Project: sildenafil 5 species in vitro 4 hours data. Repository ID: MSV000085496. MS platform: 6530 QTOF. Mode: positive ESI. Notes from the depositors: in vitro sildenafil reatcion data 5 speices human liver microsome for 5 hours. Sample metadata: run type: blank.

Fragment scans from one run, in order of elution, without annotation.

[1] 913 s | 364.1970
m/z: 318.0171 | I: 80; m/z: 275.8245 | I: 55; m/z: 220.9165 | I: 309; m/z: 216.2263 | I: 100; m/z: 214.8660 | I: 999; m/z: 204.0801 | I: 219; m/z: 168.1098 | I: 66; m/z: 158.9239 | I: 66; m/z: 152.8984 | I: 595; m/z: 144.0134 | I: 55; m/z: 133.9185 | I: 59; m/z: 112.9839 | I: 92; m/z: 109.0305 | I: 132.

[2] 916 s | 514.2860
m/z: 507.3417 | I: 55; m/z: 438.0759 | I: 54; m/z: 423.2479 | I: 183; m/z: 394.9909 | I: 117; m/z: 382.6843 | I: 64; m/z: 350.9219 | I: 45; m/z: 319.0483 | I: 45; m/z: 284.1220 | I: 158; m/z: 210.1018 | I: 172; m/z: 193.0811 | I: 118; m/z: 166.9707 | I: 130; m/z: 166.8061 | I: 51; m/z: 153.0600 | I: 409; m/z: 141.1017 | I: 63; m/z: 140.0664 | I: 999; m/z: 102.9964 | I: 48; m/z: 100.0438 | I: 286.

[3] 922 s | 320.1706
m/z: 314.1902 | I: 71; m/z: 295.8107 | I: 235; m/z: 293.7408 | I: 52; m/z: 272.2215 | I: 63; m/z: 246.7613 | I: 61; m/z: 215.8567 | I: 378; m/z: 213.1150 | I: 72; m/z: 205.1003 | I: 120; m/z: 203.1447 | I: 59; m/z: 202.9982 | I: 60; m/z: 202.9095 | I: 725; m/z: 172.9310 | I: 535; m/z: 169.0498 | I: 272; m/z: 169.0078 | I: 999; m/z: 158.8832 | I: 141; m/z: 144.0807 | I: 259; m/z: 142.1460 | I: 90; m/z: 131.9016 | I: 290; m/z: 128.1479 | I: 52; m/z: 120.9468 | I: 586; m/z: 114.9854 | I: 60; m/z: 111.1029 | I: 70; m/z: 111.0555 | I: 409; m/z: 108.9607 | I: 260; m/z: 105.0378 | I: 149; m/z: 105.0115 | I: 367; m/z: 100.0483 | I: 466.

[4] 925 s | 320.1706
m/z: 257.0946 | I: 470; m/z: 235.2184 | I: 123; m/z: 230.8995 | I: 65; m/z: 203.0019 | I: 58; m/z: 202.9018 | I: 497; m/z: 198.0628 | I: 120; m/z: 191.9945 | I: 322; m/z: 191.0588 | I: 236; m/z: 188.9267 | I: 226; m/z: 184.8973 | I: 279; m/z: 174.0634 | I: 97; m/z: 166.0946 | I: 111; m/z: 164.1257 | I: 76; m/z: 163.1883 | I: 55; m/z: 151.8996 | I: 130; m/z: 148.0740 | I: 130; m/z: 134.9517 | I: 66; m/z: 134.8921 | I: 361; m/z: 124.9694 | I: 331; m/z: 122.9572 | I: 151; m/z: 105.0654 | I: 392; m/z: 101.0525 | I: 204; m/z: 100.9615 | I: 99; m/z: 100.0407 | I: 999.

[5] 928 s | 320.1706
m/z: 315.3271 | I: 52; m/z: 284.2929 | I: 77; m/z: 267.7184 | I: 54; m/z: 220.9241 | I: 351; m/z: 211.8660 | I: 166; m/z: 203.1120 | I: 44; m/z: 202.9066 | I: 999; m/z: 202.1330 | I: 46; m/z: 189.1762 | I: 46; m/z: 189.0925 | I: 112; m/z: 174.9926 | I: 52; m/z: 174.9050 | I: 394; m/z: 167.8835 | I: 56; m/z: 161.2021 | I: 100; m/z: 156.9165 | I: 112; m/z: 153.8132 | I: 53; m/z: 132.9867 | I: 72; m/z: 128.8739 | I: 70; m/z: 125.9722 | I: 44; m/z: 125.0551 | I: 197; m/z: 117.0614 | I: 79; m/z: 116.9978 | I: 138; m/z: 112.9696 | I: 46; m/z: 107.0823 | I: 134; m/z: 107.0479 | I: 466; m/z: 100.0493 | I: 340.

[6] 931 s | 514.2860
m/z: 494.8225 | I: 37; m/z: 484.3224 | I: 44; m/z: 466.6829 | I: 39; m/z: 456.2632 | I: 62; m/z: 456.1578 | I: 177; m/z: 441.2593 | I: 97; m/z: 431.0591 | I: 37; m/z: 400.9865 | I: 37; m/z: 388.2147 | I: 38; m/z: 380.7635 | I: 37; m/z: 372.2658 | I: 67; m/z: 366.7414 | I: 229; m/z: 351.2260 | I: 84; m/z: 345.0381 | I: 45; m/z: 300.9875 | I: 119; m/z: 299.1931 | I: 37; m/z: 274.8387 | I: 139; m/z: 231.8242 | I: 111; m/z: 224.9490 | I: 45; m/z: 196.0842 | I: 44; m/z: 185.1624 | I: 37; m/z: 164.1199 | I: 158; m/z: 116.8953 | I: 163; m/z: 112.0460 | I: 140; m/z: 101.0463 | I: 999; m/z: 100.1225 | I: 67; m/z: 100.0448 | I: 267.

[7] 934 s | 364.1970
m/z: 294.9997 | I: 51; m/z: 289.8407 | I: 52; m/z: 280.8674 | I: 64; m/z: 278.7430 | I: 54; m/z: 253.8806 | I: 73; m/z: 246.8722 | I: 238; m/z: 237.7801 | I: 61; m/z: 232.8618 | I: 585; m/z: 230.8752 | I: 277; m/z: 227.1066 | I: 63; m/z: 227.0303 | I: 176; m/z: 223.2157 | I: 62; m/z: 215.8731 | I: 364; m/z: 215.0305 | I: 92; m/z: 214.8932 | I: 208; m/z: 214.8564 | I: 575; m/z: 212.9113 | I: 93; m/z: 212.8599 | I: 391; m/z: 209.8405 | I: 61; m/z: 200.1856 | I: 104; m/z: 194.9889 | I: 54; m/z: 188.9820 | I: 52; m/z: 188.9219 | I: 165; m/z: 176.2296 | I: 74; m/z: 176.0745 | I: 999; m/z: 171.9980 | I: 145; m/z: 169.0812 | I: 396; m/z: 154.0190 | I: 53; m/z: 121.0933 | I: 257; m/z: 118.0800 | I: 177; m/z: 107.1261 | I: 62; m/z: 100.0826 | I: 92; m/z: 100.0483 | I: 174.

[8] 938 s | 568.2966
m/z: 551.4016 | I: 54; m/z: 551.3065 | I: 304; m/z: 511.5668 | I: 54; m/z: 469.2111 | I: 54; m/z: 450.6739 | I: 94; m/z: 429.1734 | I: 47; m/z: 420.8842 | I: 57; m/z: 382.7208 | I: 54; m/z: 358.8159 | I: 54; m/z: 358.7553 | I: 400; m/z: 350.1134 | I: 225; m/z: 342.9752 | I: 73; m/z: 342.9021 | I: 342; m/z: 299.0626 | I: 81; m/z: 279.1049 | I: 56; m/z: 226.8908 | I: 232; m/z: 199.0430 | I: 309; m/z: 191.7886 | I: 48; m/z: 175.0851 | I: 252; m/z: 149.0679 | I: 169; m/z: 148.0962 | I: 48; m/z: 132.0711 | I: 55; m/z: 113.0189 | I: 316; m/z: 100.0775 | I: 269; m/z: 100.0469 | I: 999.

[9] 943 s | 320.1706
m/z: 282.7748 | I: 49; m/z: 240.1088 | I: 46; m/z: 229.2313 | I: 168; m/z: 224.7664 | I: 54; m/z: 203.9941 | I: 45; m/z: 203.0623 | I: 73; m/z: 202.9733 | I: 45; m/z: 202.9072 | I: 999; m/z: 186.1531 | I: 45; m/z: 174.7920 | I: 47; m/z: 167.8369 | I: 57; m/z: 163.1548 | I: 56; m/z: 163.0903 | I: 394; m/z: 160.8457 | I: 50; m/z: 159.1188 | I: 44; m/z: 158.8817 | I: 161; m/z: 154.9082 | I: 44; m/z: 142.9529 | I: 181; m/z: 120.0821 | I: 416; m/z: 112.9687 | I: 53; m/z: 102.9432 | I: 403; m/z: 100.0480 | I: 503; m/z: 100.0087 | I: 143.

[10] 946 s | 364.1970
m/z: 277.8151 | I: 46; m/z: 276.8849 | I: 64; m/z: 276.8326 | I: 156; m/z: 258.8304 | I: 187; m/z: 251.1419 | I: 46; m/z: 240.8358 | I: 238; m/z: 232.8716 | I: 649; m/z: 232.8320 | I: 105; m/z: 231.8285 | I: 106; m/z: 216.8844 | I: 197; m/z: 179.1057 | I: 73; m/z: 177.0900 | I: 138; m/z: 165.0731 | I: 46; m/z: 163.0695 | I: 999; m/z: 152.9114 | I: 46; m/z: 137.0227 | I: 742; m/z: 136.8436 | I: 46; m/z: 136.0575 | I: 629; m/z: 115.0692 | I: 168; m/z: 100.0461 | I: 357.

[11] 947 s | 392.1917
m/z: 382.8328 | I: 54; m/z: 326.7676 | I: 212; m/z: 293.7032 | I: 64; m/z: 292.8308 | I: 86; m/z: 274.8256 | I: 247; m/z: 269.8039 | I: 455; m/z: 266.2784 | I: 193; m/z: 262.9625 | I: 65; m/z: 262.8866 | I: 260; m/z: 261.8779 | I: 65; m/z: 241.0981 | I: 121; m/z: 232.8708 | I: 215; m/z: 221.9260 | I: 54; m/z: 220.9890 | I: 54; m/z: 220.9470 | I: 75; m/z: 214.2246 | I: 108; m/z: 211.0168 | I: 121; m/z: 209.8885 | I: 67; m/z: 201.2318 | I: 64; m/z: 201.1666 | I: 194; m/z: 194.8763 | I: 107; m/z: 192.8511 | I: 54; m/z: 186.1537 | I: 67; m/z: 186.0766 | I: 999; m/z: 173.9862 | I: 236; m/z: 172.0817 | I: 55; m/z: 159.1296 | I: 116; m/z: 154.0047 | I: 54; m/z: 151.0589 | I: 110; m/z: 150.9731 | I: 193; m/z: 141.1047 | I: 110; m/z: 141.0754 | I: 101; m/z: 106.1035 | I: 65; m/z: 100.0477 | I: 453.

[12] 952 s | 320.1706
m/z: 293.0777 | I: 29; m/z: 262.8712 | I: 49; m/z: 262.8254 | I: 55; m/z: 239.0680 | I: 37; m/z: 230.8622 | I: 28; m/z: 220.9096 | I: 81; m/z: 204.9203 | I: 90; m/z: 203.0728 | I: 112; m/z: 202.9107 | I: 379; m/z: 198.9218 | I: 107; m/z: 197.1438 | I: 38; m/z: 188.9747 | I: 49; m/z: 188.9004 | I: 107; m/z: 179.0483 | I: 25; m/z: 161.0636 | I: 25; m/z: 160.8975 | I: 336; m/z: 148.9675 | I: 202; m/z: 144.9481 | I: 47; m/z: 125.0599 | I: 169; m/z: 116.0745 | I: 36; m/z: 113.9708 | I: 32; m/z: 105.0640 | I: 102; m/z: 102.9771 | I: 144; m/z: 101.0556 | I: 459; m/z: 101.0169 | I: 30; m/z: 100.0480 | I: 999.
